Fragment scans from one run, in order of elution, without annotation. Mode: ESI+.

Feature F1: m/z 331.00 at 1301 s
peaks <- data.frame(peak_mz = c(98.9846, 329.1721, 217.0473, 174.9919, 176.9893, 245.0692, 284.2947, 122.0816, 313.2038, 263.0807, 123.1168, 227.2005, 218.9947, 246.9899, 107.0859, 217.9977, 100.9888, 218.0502, 125.0962, 260.0439, 220.9952, 329.2049),
  intensity = c(100, 26, 13, 8, 6, 5, 5, 4, 4, 3, 2, 2, 2, 2, 2, 2, 1, 1, 1, 1, 1, 1))

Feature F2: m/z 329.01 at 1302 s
peaks <- data.frame(peak_mz = c(98.9846, 217.0472, 174.9921, 176.9892, 313.2042, 218.0501, 171.0051, 217.9979, 218.9952, 116.0530),
  intensity = c(100, 12, 10, 4, 3, 2, 2, 1, 1, 1))

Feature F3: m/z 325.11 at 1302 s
peaks <- data.frame(peak_mz = c(98.9846, 149.0233, 174.9921, 177.0545, 150.0268, 250.9999, 178.0578),
  intensity = c(100, 24, 18, 7, 2, 1, 1))

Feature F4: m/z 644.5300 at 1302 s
peaks <- data.frame(peak_mz = c(309.2035, 177.0547, 642.4788, 624.4684, 195.0653, 178.0580, 625.4719, 227.2005, 360.3205, 329.1726, 448.3620, 492.3896, 536.4152, 580.4425, 228.2043, 177.1122, 210.2218, 228.2321, 253.1403, 413.2670, 404.3367, 179.1064),
  intensity = c(100, 28, 15, 6, 5, 3, 3, 3, 2, 2, 2, 2, 2, 1, 1, 1, 1, 1, 1, 1, 1, 1))

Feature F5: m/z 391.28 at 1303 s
peaks <- data.frame(peak_mz = c(149.0234, 269.0332, 357.0678, 231.0536, 356.0703, 245.9820, 329.1718, 286.0098, 287.0072, 173.1326, 150.0267, 251.0226, 167.0340, 225.0428, 285.0095, 263.9928, 291.1258, 249.0632, 218.9954, 261.0414, 223.0634, 260.0336),
  intensity = c(100, 16, 13, 12, 12, 12, 12, 11, 11, 11, 10, 9, 8, 8, 7, 7, 5, 5, 5, 4, 4, 4))

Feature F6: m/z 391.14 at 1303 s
peaks <- data.frame(peak_mz = c(149.0234, 356.0702, 269.0330, 357.0678, 286.0096, 287.0072, 329.1721, 245.9820, 231.0538, 173.1326, 150.0267, 285.0096, 251.0223, 167.0340, 249.0632, 225.0427, 263.9923, 291.1248, 223.0634, 358.0687, 299.0609, 261.0413),
  intensity = c(100, 14, 14, 14, 13, 12, 12, 12, 12, 11, 9, 9, 9, 8, 6, 6, 6, 5, 5, 5, 5, 4))

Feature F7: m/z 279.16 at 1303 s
peaks <- data.frame(peak_mz = c(179.0000, 160.9894, 149.0233, 118.9428, 136.9532, 180.0023, 177.0050, 161.9918, 191.0223, 158.9943, 90.9482, 150.0266, 197.0107, 116.9636, 165.0069, 131.9870, 230.8681, 151.9765, 107.9508, 219.0481, 95.0860, 89.9404),
  intensity = c(100, 52, 23, 16, 11, 6, 5, 3, 3, 3, 2, 2, 2, 2, 2, 2, 1, 1, 1, 1, 1, 1))

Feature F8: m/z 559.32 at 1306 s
peaks <- data.frame(peak_mz = c(253.1408, 329.1718, 254.1442, 330.1754, 309.2044, 217.0476, 435.1480, 417.1378, 211.0945, 459.1880, 177.0548, 173.0599, 394.2990, 272.2944),
  intensity = c(100, 37, 15, 8, 7, 4, 4, 4, 4, 3, 3, 3, 2, 1))

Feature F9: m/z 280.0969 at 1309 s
peaks <- data.frame(peak_mz = c(179.0002, 118.9429, 160.9895, 136.9533, 149.0234, 180.0026, 57.0708, 90.9483, 165.0070, 177.0052, 219.1744, 100.9915, 146.9964, 191.0227, 161.9920, 72.9378, 84.9603, 95.0861, 150.0268, 197.0110, 116.9638, 116.9477),
  intensity = c(100, 55, 51, 38, 30, 7, 6, 6, 6, 4, 4, 4, 4, 3, 3, 3, 3, 3, 3, 3, 3, 3))

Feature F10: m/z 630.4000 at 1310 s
peaks <- data.frame(peak_mz = c(227.2006, 177.0547, 228.2039, 195.0653, 549.3413, 199.1693, 178.0581, 229.2065, 329.1726, 550.3466, 177.1129, 175.0752),
  intensity = c(100, 24, 19, 6, 5, 4, 3, 2, 2, 1, 1, 1))

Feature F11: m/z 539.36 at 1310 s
peaks <- data.frame(peak_mz = c(227.2005, 228.2036, 253.1408, 309.2032, 461.2874, 310.2067, 299.0614, 300.0617, 254.1445, 301.0591),
  intensity = c(100, 12, 10, 9, 2, 2, 2, 2, 1, 1))

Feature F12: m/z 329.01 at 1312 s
peaks <- data.frame(peak_mz = c(98.9846, 217.0471, 174.9921, 176.9892, 313.2047, 218.0505, 171.0050, 303.1830, 100.9890),
  intensity = c(100, 14, 10, 4, 3, 2, 1, 1, 1))

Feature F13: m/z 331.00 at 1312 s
peaks <- data.frame(peak_mz = c(98.9846, 329.1720, 217.0471, 245.0691, 176.9890, 174.9919, 263.0800, 284.2946, 313.2036, 149.0595, 218.0499, 122.0812, 171.0047, 203.0223, 285.1735, 100.9889, 217.9985, 303.1835, 123.1169, 227.2008, 260.0449, 119.0855),
  intensity = c(100, 37, 20, 9, 7, 6, 6, 5, 5, 4, 3, 3, 3, 2, 2, 2, 2, 2, 2, 2, 1, 1))

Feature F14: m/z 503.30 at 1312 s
peaks <- data.frame(peak_mz = c(501.3396, 329.1727, 503.2944, 231.0533, 419.1767, 253.1408, 343.1901, 169.0261, 341.2018, 339.2215, 394.2992),
  intensity = c(100, 3, 2, 2, 1, 1, 1, 1, 1, 1, 1))

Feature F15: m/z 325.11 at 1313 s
peaks <- data.frame(peak_mz = c(98.9847, 174.9922, 149.0233, 177.0548, 177.9921, 150.0265, 113.0599, 269.0334, 251.0235, 250.9998),
  intensity = c(100, 18, 17, 5, 2, 2, 2, 1, 1, 1))

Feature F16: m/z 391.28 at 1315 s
peaks <- data.frame(peak_mz = c(149.0234, 231.0539, 269.0330, 329.1718, 249.0640, 251.0226, 286.0097, 357.0674, 356.0702, 225.0429, 287.0076, 150.0267, 167.0341, 245.9818, 223.0636, 173.1325, 285.0097, 330.1750, 299.0614, 263.9926, 213.0429, 203.0217),
  intensity = c(100, 32, 25, 20, 17, 14, 13, 13, 12, 12, 12, 10, 9, 9, 8, 7, 7, 6, 6, 6, 5, 4))

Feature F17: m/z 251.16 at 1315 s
peaks <- data.frame(peak_mz = c(251.1639, 161.9610, 211.0940, 179.9715, 162.9691, 148.9895, 193.0159, 207.9663, 130.9791, 177.9921, 144.9584, 116.9636, 175.0055, 197.1172, 174.9911, 165.0070, 146.9963, 72.9378, 98.9845, 143.9506, 151.9766, 84.9603),
  intensity = c(100, 83, 50, 41, 27, 25, 24, 23, 22, 20, 20, 20, 18, 17, 16, 16, 15, 14, 13, 12, 12, 12))

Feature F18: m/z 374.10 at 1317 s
peaks <- data.frame(peak_mz = c(286.0099, 287.0069, 285.0093, 343.0807, 313.2046, 356.0701, 357.0674, 358.1042, 303.1840, 285.1732, 245.0691, 288.0062, 331.2141, 269.9774, 270.9753, 195.0836, 300.0625, 231.0530, 181.1461, 173.1330, 263.0800, 268.9758),
  intensity = c(100, 84, 53, 30, 28, 22, 21, 19, 18, 17, 17, 15, 13, 12, 11, 10, 9, 9, 9, 9, 8, 8))

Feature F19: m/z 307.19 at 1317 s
peaks <- data.frame(peak_mz = c(149.0232, 177.0544, 150.0264, 178.0578, 197.0779, 191.0222, 195.0647),
  intensity = c(100, 18, 10, 3, 1, 1, 1))

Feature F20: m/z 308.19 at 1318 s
peaks <- data.frame(peak_mz = c(149.0233, 177.0545, 150.0265, 178.0578, 197.0785, 151.0278),
  intensity = c(100, 17, 10, 2, 1, 1))

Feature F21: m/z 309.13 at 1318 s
peaks <- data.frame(peak_mz = c(149.0233, 177.0545, 309.1306, 150.0266, 178.0577, 151.0282, 191.0225, 197.0782),
  intensity = c(100, 16, 12, 11, 3, 1, 1, 1))

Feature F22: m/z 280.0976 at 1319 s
peaks <- data.frame(peak_mz = c(179.0001, 118.9428, 160.9895, 136.9532, 149.0232, 165.0070, 100.9914, 191.0225, 146.9964, 57.0707, 180.0025, 90.9482, 183.0176, 84.9603, 177.0050, 56.9656, 219.1741, 72.9378, 161.9920, 150.0266, 98.9758, 95.0860),
  intensity = c(100, 58, 53, 38, 34, 17, 10, 10, 10, 8, 7, 6, 6, 5, 4, 4, 4, 4, 3, 3, 3, 3))

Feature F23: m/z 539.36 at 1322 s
peaks <- data.frame(peak_mz = c(227.2004, 253.1408, 309.2032, 228.2037, 310.2064, 254.1443, 461.2871, 299.0612, 300.0617, 211.0940, 301.0586),
  intensity = c(100, 27, 27, 12, 5, 4, 3, 2, 2, 2, 1))

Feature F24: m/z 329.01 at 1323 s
peaks <- data.frame(peak_mz = c(98.9846, 217.0470, 174.9921, 176.9892, 313.2050, 171.0053, 218.0505, 303.1845),
  intensity = c(100, 14, 10, 4, 3, 2, 2, 1))

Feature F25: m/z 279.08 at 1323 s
peaks <- data.frame(peak_mz = c(179.0001, 160.9895, 149.0233, 191.0226, 118.9429, 165.0070, 136.9533, 146.9964, 209.0331, 100.9914, 180.0025, 237.0280, 173.0121, 177.0051, 183.0177, 145.0172, 219.0483, 150.0266, 219.0173, 219.0900, 158.9945, 189.0067),
  intensity = c(100, 51, 33, 25, 17, 16, 11, 8, 7, 6, 6, 6, 6, 6, 6, 4, 3, 3, 3, 3, 3, 3))

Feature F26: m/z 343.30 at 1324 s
peaks <- data.frame(peak_mz = c(240.2319, 98.9846, 133.0860, 241.2355, 174.9921, 299.1894, 114.0916, 303.1840, 285.1725, 269.0327, 313.2037, 177.1122, 226.2163, 317.1996, 341.2699, 231.0535, 251.0226, 129.0544, 300.1477, 250.9990, 119.0492, 203.0224),
  intensity = c(100, 28, 27, 17, 16, 10, 10, 8, 8, 7, 6, 6, 6, 5, 5, 4, 4, 4, 3, 3, 3, 3))

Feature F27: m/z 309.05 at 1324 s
peaks <- data.frame(peak_mz = c(149.0233, 177.0546, 150.0267, 191.0226, 165.0074, 197.0782, 237.0284, 146.9964, 178.0582, 173.0122, 100.9915, 209.0336, 151.0278, 251.1634),
  intensity = c(100, 16, 11, 4, 2, 2, 2, 2, 2, 1, 1, 1, 1, 1))

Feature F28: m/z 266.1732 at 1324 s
peaks <- data.frame(peak_mz = c(165.0071, 84.9604, 100.9915, 146.9965, 183.0178, 56.9656, 119.0495, 90.9483, 251.1641, 175.9767, 119.0019, 98.9759, 128.9861, 191.0227, 72.9379, 116.9638, 161.0485, 148.9897, 174.9914, 193.0018, 149.0121, 266.1725),
  intensity = c(100, 54, 51, 41, 38, 19, 17, 17, 16, 16, 14, 14, 13, 12, 12, 12, 11, 10, 9, 8, 8, 8))

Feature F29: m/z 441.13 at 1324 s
peaks <- data.frame(peak_mz = c(329.1727, 309.2040, 341.2364, 293.1789, 157.0839, 133.0865, 311.1892, 330.1761, 321.2100, 135.0033, 394.3009, 231.0541, 217.0484, 313.2047, 339.2207, 253.1414, 323.2244, 439.1896, 203.0227, 149.0235, 227.2006, 353.1998),
  intensity = c(100, 48, 26, 25, 24, 24, 19, 17, 15, 14, 13, 13, 12, 12, 12, 12, 11, 8, 8, 8, 7, 7))

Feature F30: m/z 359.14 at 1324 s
peaks <- data.frame(peak_mz = c(357.2609, 313.2047, 245.0694, 263.0802, 331.2153, 203.0226, 343.1730, 195.0838, 299.1889, 303.1839, 285.1737, 317.1998, 231.0538, 311.1883, 221.0329, 319.1414, 341.2354, 300.1488, 295.1925, 301.1326, 314.2086, 185.0121),
  intensity = c(100, 41, 35, 23, 19, 16, 14, 14, 14, 14, 13, 11, 10, 9, 9, 8, 8, 7, 7, 7, 7, 7))

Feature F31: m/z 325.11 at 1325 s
peaks <- data.frame(peak_mz = c(98.9847, 174.9922, 149.0234, 177.0548, 177.9924, 113.0599, 269.0320, 205.9869, 133.0860, 151.9769, 117.0917, 251.0232, 95.0860, 323.1844, 150.0266, 250.9999, 303.1851, 235.0491),
  intensity = c(100, 17, 11, 3, 2, 2, 2, 2, 2, 1, 1, 1, 1, 1, 1, 1, 1, 1))

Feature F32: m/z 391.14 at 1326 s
peaks <- data.frame(peak_mz = c(231.0540, 149.0235, 249.0645, 329.1720, 269.0331, 389.2509, 251.0227, 357.0676, 356.0705, 225.0432, 286.0098, 287.0074, 213.0431, 232.0576, 330.1753, 299.1890, 150.0268, 285.0098, 203.0224, 313.2053, 217.0483, 245.0691),
  intensity = c(100, 96, 45, 38, 35, 23, 23, 16, 16, 16, 15, 13, 11, 11, 11, 11, 9, 9, 8, 8, 8, 8))

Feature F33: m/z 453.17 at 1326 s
peaks <- data.frame(peak_mz = c(269.0333, 251.0227, 427.0590, 451.2524, 309.2036, 225.0434, 231.0539, 365.0074, 270.0365, 346.9965, 435.3327, 249.0641, 166.0864, 199.1693, 252.0260, 253.1413, 243.0543, 445.0695, 133.0862, 323.0453, 245.0700, 313.2048),
  intensity = c(100, 69, 32, 24, 24, 23, 19, 15, 14, 12, 11, 10, 10, 9, 8, 7, 7, 7, 7, 7, 7, 7))

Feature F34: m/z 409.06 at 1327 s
peaks <- data.frame(peak_mz = c(269.0336, 251.0230, 321.2101, 339.2209, 407.2281, 225.0438, 319.1948, 245.0705, 270.0370, 309.1316, 139.0506, 252.0263, 309.2036, 292.9867, 250.1784, 365.0068, 389.2439, 313.2053, 346.9969, 149.0234, 253.1411, 407.1863),
  intensity = c(100, 90, 74, 50, 24, 22, 19, 16, 12, 12, 10, 9, 9, 8, 7, 7, 7, 7, 6, 6, 6, 6))

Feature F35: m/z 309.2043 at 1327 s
peaks <- data.frame(peak_mz = c(149.0233, 150.0267, 309.2030, 165.0069, 191.0225, 146.9964, 177.0549, 57.0707, 100.9915, 71.0863, 173.0121, 128.9862, 209.0330, 56.9657, 145.0172, 131.0015, 183.0175, 84.9603, 59.0500, 237.0283),
  intensity = c(100, 12, 10, 9, 8, 7, 6, 6, 5, 4, 3, 3, 2, 2, 2, 2, 2, 2, 1, 1))

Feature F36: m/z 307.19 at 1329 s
peaks <- data.frame(peak_mz = c(149.0233, 191.0226, 177.0546, 237.0279, 150.0266, 165.0070, 173.0120, 146.9963, 305.1559, 209.0330, 100.9915, 219.0176, 197.0784, 128.9858, 178.0579, 157.0860, 158.0897, 183.0180, 174.9916, 145.0172, 255.0388, 111.0444),
  intensity = c(100, 18, 17, 9, 9, 7, 7, 6, 6, 5, 4, 3, 3, 2, 2, 2, 2, 2, 1, 1, 1, 1))

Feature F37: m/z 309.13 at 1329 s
peaks <- data.frame(peak_mz = c(149.0233, 309.1308, 191.0226, 177.0546, 150.0267, 165.0072, 237.0276, 146.9963, 173.0121, 209.0335, 197.0786, 219.0178, 100.9913, 128.9859, 221.0333, 178.0574, 250.1776, 131.0019, 239.0427, 175.0276, 269.0329, 183.0176),
  intensity = c(100, 18, 16, 15, 11, 7, 7, 7, 6, 4, 4, 3, 3, 3, 3, 3, 3, 2, 2, 2, 2, 1))

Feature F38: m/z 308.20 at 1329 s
peaks <- data.frame(peak_mz = c(149.0233, 191.0226, 177.0545, 150.0267, 237.0278, 209.0332, 146.9964, 165.0071, 173.0120, 100.9914, 197.0783, 219.0178, 128.9860, 250.1775, 178.0582, 145.0172, 183.0180, 255.0386, 174.9911, 201.0070, 193.0025, 192.0259),
  intensity = c(100, 20, 16, 11, 9, 7, 7, 7, 7, 4, 4, 3, 3, 2, 2, 2, 2, 1, 1, 1, 1, 1))

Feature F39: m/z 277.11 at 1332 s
peaks <- data.frame(peak_mz = c(191.0227, 165.0071, 149.0233, 237.0280, 146.9964, 209.0332, 100.9915, 173.0121, 183.0178, 203.0226, 219.0175, 145.0173, 189.0063, 143.0129, 231.0540, 128.9859, 161.0235, 275.1106, 221.0331, 174.9915, 84.9603, 219.0484),
  intensity = c(100, 62, 32, 26, 26, 25, 22, 22, 20, 17, 12, 12, 10, 9, 9, 8, 8, 7, 7, 7, 6, 6))

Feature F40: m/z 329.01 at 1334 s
peaks <- data.frame(peak_mz = c(98.9847, 217.0472, 174.9921, 313.2047, 171.0057, 176.9889, 259.0101, 218.0507, 303.1844, 186.9893, 168.9787, 256.0022, 285.1747, 268.2635, 116.0533, 295.1936, 240.9991, 231.0547, 311.1912),
  intensity = c(100, 27, 10, 7, 4, 4, 4, 4, 3, 2, 2, 2, 2, 2, 2, 2, 2, 2, 2))

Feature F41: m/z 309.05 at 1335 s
peaks <- data.frame(peak_mz = c(149.0233, 191.0226, 177.0546, 150.0267, 237.0277, 173.0121, 165.0070, 209.0334, 146.9964, 197.0785, 219.0173, 239.0435, 100.9915, 221.0330, 250.1776, 128.9861, 183.0177, 178.0579, 145.0169, 175.0278, 131.0019, 192.0258),
  intensity = c(100, 24, 16, 12, 11, 10, 9, 9, 8, 7, 4, 4, 4, 4, 4, 4, 3, 3, 2, 2, 2, 2))

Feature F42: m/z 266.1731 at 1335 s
peaks <- data.frame(peak_mz = c(165.0071, 100.9915, 146.9965, 183.0177, 84.9603, 56.9656, 191.0228, 128.9861, 174.9914, 119.0019, 193.0022, 98.9759, 161.0485, 90.9482, 266.1724, 175.9767, 116.9637, 149.0120, 72.9379, 148.9897, 131.0016, 175.0641),
  intensity = c(100, 53, 49, 34, 33, 19, 17, 17, 12, 12, 10, 10, 10, 10, 9, 9, 8, 8, 7, 6, 6, 6))

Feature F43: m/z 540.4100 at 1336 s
peaks <- data.frame(peak_mz = c(227.2004, 309.2033, 253.1407, 228.2038, 310.2066, 254.1441, 461.2874, 199.1694, 211.0935, 538.2941, 462.2899, 329.1726, 252.1567, 311.2114, 172.0944, 231.0533, 149.0236, 241.1427, 245.0693, 383.0865, 301.0596, 394.2988),
  intensity = c(100, 71, 69, 16, 15, 12, 8, 3, 3, 3, 3, 2, 2, 2, 2, 2, 1, 1, 1, 1, 1, 1))

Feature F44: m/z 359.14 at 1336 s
peaks <- data.frame(peak_mz = c(357.2607, 245.0694, 263.0797, 313.2044, 203.0227, 303.1834, 331.2150, 285.1732, 231.0535, 135.0029, 299.1886, 221.0327, 343.1737, 195.0837, 300.1476, 317.2006, 314.2073, 311.1889, 227.0584, 286.1322, 185.0117, 249.0634),
  intensity = c(100, 53, 34, 30, 21, 18, 18, 17, 15, 14, 13, 12, 12, 11, 10, 9, 8, 8, 7, 7, 7, 7))

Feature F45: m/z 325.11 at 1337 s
peaks <- data.frame(peak_mz = c(98.9846, 174.9922, 149.0234, 177.9923, 177.0542, 222.0282, 113.0600, 190.9848, 205.9874, 117.0912, 165.0069, 218.9802, 151.9766, 269.0329, 133.0859, 133.9663, 231.0546, 163.0280, 323.1845, 285.1740, 135.0029, 251.1318),
  intensity = c(100, 17, 10, 6, 3, 3, 3, 3, 3, 3, 2, 2, 2, 2, 2, 2, 2, 2, 2, 2, 2, 2))

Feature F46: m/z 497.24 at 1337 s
peaks <- data.frame(peak_mz = c(227.2005, 497.2345, 228.2038, 309.2035, 269.0331, 427.0581, 495.2732, 365.0071, 251.0220, 213.1460, 231.0539, 266.1726, 417.2599, 410.2705, 199.1693, 229.2067, 346.9966, 445.0702, 210.1098, 310.2080, 409.1689, 386.9885),
  intensity = c(100, 58, 18, 8, 5, 5, 4, 3, 3, 3, 2, 2, 2, 2, 2, 2, 2, 2, 1, 1, 1, 1))

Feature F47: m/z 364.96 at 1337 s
peaks <- data.frame(peak_mz = c(292.9854, 203.0525, 253.1409, 274.9750, 185.0420, 363.2006, 203.0232, 346.9961, 339.2205, 310.9957, 135.0031, 321.2097, 221.0331, 363.1635, 202.0955, 231.0532, 220.9644, 245.0699, 295.0190, 219.0903, 307.2717, 262.2136),
  intensity = c(100, 84, 46, 43, 42, 40, 39, 38, 32, 31, 28, 20, 19, 18, 17, 16, 13, 11, 11, 10, 10, 10))

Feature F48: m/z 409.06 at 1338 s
peaks <- data.frame(peak_mz = c(269.0333, 339.2205, 251.0227, 321.2096, 407.2284, 245.0699, 292.9858, 365.0064, 309.2035, 319.1947, 263.0809, 139.0503, 225.0436, 346.9960, 309.1318, 270.0363, 274.9761, 250.1775, 310.9951, 135.0031, 253.1405, 149.0238),
  intensity = c(100, 97, 62, 58, 36, 27, 23, 21, 20, 20, 18, 17, 16, 16, 14, 12, 12, 12, 12, 11, 11, 11))

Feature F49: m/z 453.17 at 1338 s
peaks <- data.frame(peak_mz = c(269.0331, 251.0226, 365.0069, 309.2034, 231.0539, 346.9959, 451.2515, 249.0644, 427.0573, 383.0170, 225.0434, 292.9873, 166.0862, 435.3335, 253.1402, 270.0362, 227.1997, 256.0015, 445.0695, 199.1694, 310.9975, 243.0533),
  intensity = c(100, 65, 56, 53, 38, 36, 32, 21, 20, 19, 18, 17, 17, 16, 13, 13, 13, 10, 10, 9, 9, 8))

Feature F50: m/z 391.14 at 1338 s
peaks <- data.frame(peak_mz = c(231.0539, 149.0234, 249.0644, 389.2499, 329.1716, 269.0331, 356.0702, 286.0098, 251.0222, 213.0430, 357.0671, 287.0078, 232.0572, 225.0431, 299.1889, 285.0103, 245.0693, 150.0268, 313.2039, 330.1748, 317.1998, 300.9305),
  intensity = c(100, 74, 51, 24, 23, 22, 15, 15, 13, 13, 13, 12, 10, 9, 9, 9, 7, 7, 6, 6, 6, 6))

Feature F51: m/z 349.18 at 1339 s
peaks <- data.frame(peak_mz = c(349.1834, 274.9765, 272.9818, 98.9847, 186.0077, 231.0540, 113.0601, 347.2271, 118.0865, 347.1807, 283.9793, 203.0223, 139.0155, 237.0714, 277.0605, 227.2007, 165.0068, 191.0221, 292.9853, 259.0482, 221.0333, 239.0669),
  intensity = c(100, 9, 9, 9, 8, 8, 8, 7, 7, 7, 7, 7, 6, 6, 6, 6, 6, 6, 6, 6, 6, 5))

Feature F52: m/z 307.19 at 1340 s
peaks <- data.frame(peak_mz = c(149.0233, 191.0226, 177.0545, 237.0279, 150.0267, 165.0069, 209.0331, 173.0120, 146.9964, 197.0782, 100.9913, 219.0169, 305.1560, 157.0858, 128.9859, 158.0895, 145.0173, 178.0579, 183.0179, 174.9911, 111.0445, 129.0547),
  intensity = c(100, 20, 17, 10, 9, 7, 7, 7, 6, 5, 4, 4, 3, 3, 3, 3, 2, 2, 2, 2, 2, 1))

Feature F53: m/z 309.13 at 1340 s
peaks <- data.frame(peak_mz = c(149.0232, 191.0226, 309.1306, 177.0546, 237.0276, 165.0069, 173.0119, 150.0266, 209.0331, 146.9964, 100.9914, 197.0784, 219.0170, 221.0331, 128.9859, 250.1775, 239.0437, 145.0171, 183.0176, 174.9915, 131.0015, 178.0579),
  intensity = c(100, 30, 25, 14, 13, 12, 11, 11, 11, 10, 7, 6, 5, 5, 4, 4, 3, 3, 3, 3, 3, 2))

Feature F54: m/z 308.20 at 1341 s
peaks <- data.frame(peak_mz = c(149.0233, 191.0226, 177.0547, 237.0279, 150.0266, 146.9964, 165.0070, 173.0122, 209.0330, 197.0781, 219.0173, 100.9915, 128.9862, 250.1764, 183.0177, 193.0018, 178.0581, 145.0173, 174.9915, 192.0258, 135.0027),
  intensity = c(100, 23, 17, 10, 9, 9, 9, 8, 7, 6, 5, 4, 4, 3, 2, 2, 2, 2, 2, 1, 1))

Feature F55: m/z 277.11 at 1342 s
peaks <- data.frame(peak_mz = c(191.0226, 165.0071, 146.9965, 149.0233, 209.0332, 237.0280, 173.0121, 100.9914, 183.0178, 203.0227, 145.0173, 219.0176, 128.9859, 189.0062, 143.0129, 275.1626, 231.0539, 161.0235, 221.0330, 174.9915, 207.0143, 98.9759),
  intensity = c(100, 60, 34, 31, 30, 28, 26, 24, 19, 17, 12, 12, 11, 10, 10, 8, 8, 8, 7, 7, 7, 7))

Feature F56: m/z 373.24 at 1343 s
peaks <- data.frame(peak_mz = c(285.0095, 231.0538, 286.0098, 287.0069, 268.2632, 343.0806, 249.0643, 355.0696, 358.1048, 268.9773, 313.2044, 300.1485, 303.1846, 245.0693, 285.1733, 356.0698, 299.0611, 269.2672, 357.0673, 213.0431, 263.0794, 232.0579),
  intensity = c(100, 41, 35, 28, 27, 20, 19, 16, 13, 13, 13, 11, 10, 9, 9, 9, 9, 6, 6, 6, 5, 5))

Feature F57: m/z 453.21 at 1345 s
peaks <- data.frame(peak_mz = c(453.2116, 269.0330, 251.0225, 309.2033, 365.0067, 231.0536, 451.2571, 346.9964, 427.0588, 227.1999, 225.0430, 166.0863, 249.0640, 292.9871, 383.0173, 270.0364, 435.3343, 445.0699, 253.1407, 313.2055, 203.0225, 199.1691),
  intensity = c(100, 28, 16, 15, 14, 8, 8, 8, 6, 6, 5, 5, 5, 4, 4, 4, 3, 3, 3, 2, 2, 2))

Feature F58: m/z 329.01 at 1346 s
peaks <- data.frame(peak_mz = c(98.9846, 217.0471, 174.9921, 313.2045, 176.9895, 171.0052, 218.0505, 285.1738, 295.1953, 259.0106, 303.1844, 116.0533, 268.2637, 311.1908, 186.9891, 168.9783, 256.0011, 164.0200),
  intensity = c(100, 15, 10, 6, 4, 2, 2, 2, 1, 1, 1, 1, 1, 1, 1, 1, 1, 1))

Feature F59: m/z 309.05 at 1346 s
peaks <- data.frame(peak_mz = c(149.0232, 191.0225, 177.0546, 150.0264, 146.9964, 237.0274, 209.0331, 197.0783, 165.0070, 173.0119, 100.9915, 219.0177, 128.9857, 250.1783, 178.0581, 239.0430, 221.0329, 183.0175, 145.0168, 175.0281),
  intensity = c(100, 21, 15, 11, 8, 8, 7, 7, 7, 6, 5, 4, 3, 3, 3, 3, 3, 2, 2, 2))

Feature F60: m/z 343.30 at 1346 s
peaks <- data.frame(peak_mz = c(240.2320, 241.2353, 98.9846, 133.0860, 174.9919, 299.1883, 226.2161, 285.1729, 231.0536, 313.2047, 303.1842, 317.1991, 269.0331, 341.2704, 177.1125, 114.0919, 128.9860, 300.1474, 331.2164, 203.0225, 272.1165, 115.0871),
  intensity = c(100, 17, 15, 15, 10, 6, 6, 5, 5, 5, 4, 4, 3, 3, 3, 3, 2, 2, 2, 2, 2, 2))

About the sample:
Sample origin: Theonella swinhoei
Mass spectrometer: Q Exactive
Preparation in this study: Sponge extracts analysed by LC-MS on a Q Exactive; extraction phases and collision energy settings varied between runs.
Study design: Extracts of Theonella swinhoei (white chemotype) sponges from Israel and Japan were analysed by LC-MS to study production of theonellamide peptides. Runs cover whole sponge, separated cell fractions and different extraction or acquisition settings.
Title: Theonella swinhoei (white chemotype)
Repository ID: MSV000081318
